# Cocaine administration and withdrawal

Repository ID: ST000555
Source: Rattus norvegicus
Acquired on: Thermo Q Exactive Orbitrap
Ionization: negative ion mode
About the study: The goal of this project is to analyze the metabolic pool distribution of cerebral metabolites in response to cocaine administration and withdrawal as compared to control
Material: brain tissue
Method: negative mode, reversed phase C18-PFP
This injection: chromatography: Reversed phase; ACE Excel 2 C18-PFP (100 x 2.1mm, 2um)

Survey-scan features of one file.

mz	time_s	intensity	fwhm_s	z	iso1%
980.5	338	1.4e4	3	-	-
780.2	338	1.3e4	4	1	55
971.5	338	9.3e3	2	-	-
956.3	338	9.2e3	4	-	-
691.7	338	9.0e3	5	-	-
475.4	338	8.8e3	4	-	-
169.1	338	7.6e3	2	-	-
465.5	338	7.2e3	5	-	-
322.4	338	6.5e3	4	-	-
900.4	338	2.6e4	7	-	-
858.5	338	2.4e4	2	-	-
657.2	338	1.8e4	6	-	-
184.1	338	1.8e4	21	-	-
509.6	338	1.6e4	8	-	-
703.8	338	1.5e4	2	-	-
663.2	338	1.5e4	3	-	-
796.3	338	1.2e4	3	-	-
461.5	338	1.2e4	2	-	-
779.0	338	1.2e4	2	-	-
826.6	338	1.1e4	4	-	-
668.6	338	1.0e4	7	-	-
671.5	338	9.9e3	3	-	-
861.9	338	9.4e3	5	-	-
821.3	338	9.4e3	3	-	-
856.3	338	8.6e3	3	-	-
614.2	338	7.0e3	5	-	-
354.8	339	2.3e4	5	-	-
899.9	339	2.0e4	4	-	-
698.7	339	1.5e4	5	-	-
895.4	339	1.4e4	5	-	-
840.5	339	1.3e4	5	-	-
972.8	339	9.4e3	4	-	-
954.3	339	9.4e3	9	-	-
844.6	339	8.2e3	4	-	-
756.5	339	8.2e3	4	-	-
996.1	339	7.6e3	3	-	-
775.3	339	7.5e3	2	-	-
512.8	339	6.7e3	3	1	39
922.7	339	5.9e3	2	-	-
886.5	339	2.8e4	6	1	71
